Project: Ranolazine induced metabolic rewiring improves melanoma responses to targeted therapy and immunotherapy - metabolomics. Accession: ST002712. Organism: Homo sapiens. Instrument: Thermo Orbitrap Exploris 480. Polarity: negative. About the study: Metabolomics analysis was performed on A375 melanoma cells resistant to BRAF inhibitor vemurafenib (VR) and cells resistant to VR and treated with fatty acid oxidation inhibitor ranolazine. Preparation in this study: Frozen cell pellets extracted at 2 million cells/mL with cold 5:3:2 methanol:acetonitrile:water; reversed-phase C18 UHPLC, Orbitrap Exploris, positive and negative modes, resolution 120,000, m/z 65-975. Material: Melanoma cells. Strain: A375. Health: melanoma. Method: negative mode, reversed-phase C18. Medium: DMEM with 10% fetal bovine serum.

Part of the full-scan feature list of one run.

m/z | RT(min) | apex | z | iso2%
234.976 | 1.65 | 9.0e5 | - | -
83.025 | 1.69 | 1.9e6 | - | -
141.017 | 1.72 | 2.4e6 | - | -
83.025 | 1.73 | 2.1e6 | - | -
203.083 | 1.77 | 2.9e6 | 1 | -
261.134 | 1.78 | 8.3e5 | 1 | -
171.103 | 1.79 | 1.6e6 | - | -
353.049 | 1.79 | 1.2e6 | 1 | -
157.087 | 1.79 | 9.0e5 | 1 | -
289.129 | 1.79 | 7.5e5 | 1 | -
224.919 | 1.79 | 1.3e6 | 1 | 63
221.082 | 1.80 | 1.2e6 | 1 | -
215.129 | 1.80 | 8.4e5 | 1 | -
257.140 | 1.81 | 8.5e5 | 1 | -
248.080 | 1.82 | 2.3e6 | 2 | -
185.118 | 1.82 | 8.3e5 | 1 | -
171.103 | 1.83 | 3.1e6 | 1 | -
157.123 | 1.83 | 1.0e6 | - | -
331.140 | 1.84 | 1.6e6 | 1 | -
329.161 | 1.84 | 7.8e5 | 1 | -
299.045 | 1.84 | 2.2e6 | 1 | 12
317.124 | 1.84 | 1.2e6 | 1 | -
240.077 | 1.85 | 2.4e6 | 1 | -
116.929 | 1.85 | 2.3e6 | - | -
271.119 | 1.85 | 8.4e5 | 1 | -
239.078 | 1.85 | 2.5e7 | 1 | 1
299.099 | 1.85 | 9.7e6 | 1 | 7
285.083 | 1.85 | 9.3e6 | 1 | 6
83.025 | 1.85 | 2.7e6 | - | -
127.001 | 1.85 | 2.5e6 | 1 | -
112.986 | 1.85 | 1.5e6 | - | -
514.673 | 1.85 | 8.7e5 | 2 | -
121.030 | 1.85 | 8.5e5 | 1 | -
286.083 | 1.85 | 8.2e5 | 1 | -
300.098 | 1.85 | 7.7e5 | 1 | -
257.103 | 1.85 | 7.1e5 | 1 | -
141.017 | 1.86 | 4.8e6 | - | -
157.123 | 1.87 | 1.0e6 | - | -
221.067 | 1.87 | 7.5e5 | 1 | -
275.054 | 1.87 | 1.1e6 | - | -
207.106 | 1.88 | 1.2e6 | - | -
241.073 | 1.88 | 5.5e6 | 1 | -
315.145 | 1.91 | 8.1e5 | 1 | -
242.176 | 1.92 | 4.8e6 | 1 | -
127.001 | 1.92 | 1.7e6 | - | -
619.289 | 1.92 | 7.2e5 | 1 | -
116.929 | 1.92 | 3.3e6 | - | -
207.106 | 1.92 | 1.4e6 | - | -
315.181 | 1.92 | 1.1e6 | 1 | -
265.148 | 1.93 | 2.0e7 | 1 | 4
297.153 | 1.93 | 9.1e6 | 1 | 5
237.098 | 1.93 | 8.8e5 | - | -
221.121 | 1.93 | 1.0e7 | 1 | 3
351.218 | 1.93 | 2.0e6 | 1 | -
207.106 | 1.94 | 1.5e6 | - | -
157.123 | 1.95 | 9.2e5 | - | -
239.067 | 1.95 | 1.1e6 | 1 | -
311.169 | 1.96 | 2.1e7 | 1 | 5
116.929 | 1.96 | 3.6e6 | - | -
309.174 | 1.96 | 2.7e6 | 1 | 5
243.160 | 1.96 | 7.1e5 | 1 | -
353.200 | 1.97 | 1.7e6 | 1 | 5
325.184 | 1.98 | 2.6e7 | 1 | 4
127.001 | 1.98 | 1.3e6 | - | -
293.179 | 1.98 | 5.2e6 | 1 | 4
397.227 | 1.98 | 1.0e6 | 1 | -
141.017 | 2.00 | 3.0e6 | - | -
215.165 | 2.00 | 8.9e5 | - | -
213.150 | 2.00 | 2.3e6 | 1 | -
339.200 | 2.01 | 2.0e7 | 1 | 5
599.320 | 2.01 | 5.7e6 | 1 | 9
83.025 | 2.01 | 1.5e6 | - | -
697.342 | 2.01 | 1.5e6 | 1 | -
307.195 | 2.01 | 1.3e6 | - | -
417.155 | 2.01 | 5.6e8 | 1 | 4
403.140 | 2.01 | 1.9e8 | 1 | 3
775.297 | 2.01 | 2.2e6 | 1 | -
227.401 | 2.01 | 2.1e6 | - | -
104.289 | 2.01 | 1.9e6 | - | -
400.140 | 2.01 | 1.2e6 | 1 | -
931.483 | 2.01 | 1.1e6 | - | -
251.092 | 2.01 | 1.0e6 | - | -
415.234 | 2.01 | 8.5e5 | - | -
751.911 | 2.01 | 8.2e5 | 1 | -
418.174 | 2.01 | 7.6e5 | - | -
393.111 | 2.01 | 3.2e7 | 1 | 31
420.130 | 2.01 | 5.3e6 | 1 | 4
202.079 | 2.01 | 5.1e6 | 1 | -
337.206 | 2.01 | 2.7e6 | 1 | -
227.399 | 2.01 | 2.3e6 | - | -
715.276 | 2.01 | 2.3e6 | 1 | -
524.299 | 2.01 | 2.0e6 | 1 | -
199.134 | 2.01 | 1.0e6 | - | -
443.142 | 2.01 | 7.0e5 | 1 | -
473.283 | 2.02 | 2.8e6 | 1 | -
127.001 | 2.02 | 1.8e6 | - | -
117.929 | 2.02 | 1.3e6 | - | -
903.463 | 2.02 | 1.2e6 | 2 | -
722.513 | 2.02 | 1.1e6 | 1 | -
471.264 | 2.02 | 7.9e5 | - | -
381.232 | 2.02 | 1.5e6 | - | -
89.024 | 2.02 | 7.5e5 | - | -
116.929 | 2.03 | 9.6e6 | - | -
257.176 | 2.03 | 8.3e5 | - | -
470.261 | 2.03 | 2.0e6 | - | -
443.242 | 2.03 | 1.6e6 | - | -
446.170 | 2.03 | 1.5e6 | - | -
321.211 | 2.03 | 1.3e6 | - | -
293.176 | 2.04 | 3.3e6 | 1 | -
134.895 | 2.04 | 2.6e6 | - | -
789.548 | 2.04 | 2.4e6 | 1 | -
343.213 | 2.04 | 1.9e6 | 1 | -
834.529 | 2.04 | 1.2e6 | 1 | -
787.532 | 2.04 | 1.1e6 | - | -
419.151 | 2.04 | 1.0e6 | - | -
429.180 | 2.04 | 9.5e5 | - | -
761.516 | 2.04 | 8.7e5 | - | -
366.221 | 2.04 | 7.5e5 | - | -
136.892 | 2.04 | 8.4e5 | - | -
106.041 | 2.05 | 7.7e5 | - | -
215.051 | 2.06 | 7.2e5 | 1 | -
366.222 | 2.08 | 7.7e5 | - | -
143.108 | 2.08 | 2.1e6 | 1 | -
836.545 | 2.08 | 1.4e6 | - | -
239.060 | 2.09 | 4.0e6 | 1 | 8
223.028 | 2.09 | 1.2e6 | - | -
299.186 | 2.09 | 1.0e6 | 1 | -
788.545 | 2.09 | 5.4e6 | - | -
760.513 | 2.09 | 2.0e6 | - | -
293.176 | 2.10 | 1.3e6 | 1 | -
786.529 | 2.10 | 2.1e6 | - | -
837.548 | 2.10 | 7.4e5 | - | -
106.041 | 2.11 | 7.1e5 | - | -
465.305 | 2.12 | 4.9e6 | 1 | 6
239.129 | 2.13 | 1.7e6 | 1 | -
243.197 | 2.13 | 7.5e5 | 1 | -
83.025 | 2.14 | 1.1e6 | - | -
227.165 | 2.14 | 1.6e6 | 1 | -
365.164 | 2.15 | 3.3e6 | 1 | 3
411.170 | 2.15 | 1.6e6 | - | -
435.122 | 2.15 | 7.1e5 | 1 | 29
255.233 | 2.15 | 1.0e6 | - | -
285.207 | 2.15 | 7.1e5 | 1 | -
371.244 | 2.16 | 8.5e5 | 1 | -
211.134 | 2.16 | 1.8e6 | 1 | -
157.123 | 2.17 | 1.3e7 | 1 | -
487.419 | 2.17 | 1.9e6 | 1 | 6
255.197 | 2.17 | 1.6e6 | 1 | -
463.328 | 2.17 | 8.2e5 | 1 | -
488.065 | 2.17 | 7.9e6 | 1 | 36
194.082 | 2.17 | 9.4e5 | - | -
551.061 | 2.17 | 7.9e5 | 1 | 47
134.895 | 2.18 | 1.6e6 | - | -
519.391 | 2.19 | 2.5e6 | - | -
865.502 | 2.20 | 2.3e6 | 1 | -
405.286 | 2.20 | 1.1e6 | 1 | 18
428.874 | 2.20 | 8.3e5 | - | -
389.292 | 2.21 | 8.6e5 | - | -
365.218 | 2.21 | 1.3e7 | 1 | 7
351.203 | 2.21 | 1.1e7 | 1 | -
305.197 | 2.21 | 9.8e6 | 1 | 1
425.185 | 2.21 | 2.0e6 | 1 | -
403.289 | 2.21 | 1.0e6 | 1 | -
407.265 | 2.21 | 1.0e6 | 1 | 8
141.017 | 2.22 | 2.1e6 | - | -
377.290 | 2.22 | 8.2e5 | - | -
313.079 | 2.22 | 2.4e6 | - | -
841.502 | 2.22 | 7.9e5 | 1 | -
520.394 | 2.22 | 7.9e5 | 1 | -
257.176 | 2.23 | 1.8e6 | 1 | -
867.518 | 2.24 | 1.2e6 | 1 | -
116.929 | 2.24 | 7.5e6 | - | -
171.139 | 2.25 | 1.3e7 | 1 | -
388.155 | 2.25 | 1.0e7 | 1 | 3
453.271 | 2.25 | 2.2e6 | - | -
141.017 | 2.25 | 2.0e6 | - | -
417.341 | 2.25 | 8.7e5 | - | -
403.306 | 2.25 | 8.1e5 | 1 | -
389.309 | 2.25 | 6.6e7 | 1 | 3
375.294 | 2.25 | 2.6e7 | 1 | -
467.287 | 2.25 | 4.3e6 | 1 | -
501.435 | 2.25 | 3.6e6 | 1 | 6
533.406 | 2.25 | 3.3e6 | 1 | 6
477.344 | 2.25 | 1.7e6 | 1 | -
366.222 | 2.25 | 1.7e6 | - | -
817.503 | 2.25 | 1.4e6 | 1 | 13
283.264 | 2.25 | 1.1e6 | - | -
855.503 | 2.25 | 1.0e6 | 1 | -
449.295 | 2.25 | 7.7e5 | - | -
117.929 | 2.26 | 1.4e6 | - | -
116.929 | 2.27 | 1.3e7 | - | -
83.025 | 2.27 | 1.4e6 | 1 | -
271.228 | 2.27 | 8.2e5 | 1 | -
106.041 | 2.27 | 7.2e5 | - | -
881.519 | 2.28 | 1.9e6 | 1 | -
116.929 | 2.29 | 1.9e7 | - | -
269.212 | 2.29 | 1.0e6 | 1 | -
869.536 | 2.29 | 7.8e5 | 1 | 16
117.929 | 2.29 | 2.1e6 | - | -
432.341 | 2.30 | 7.7e5 | - | -
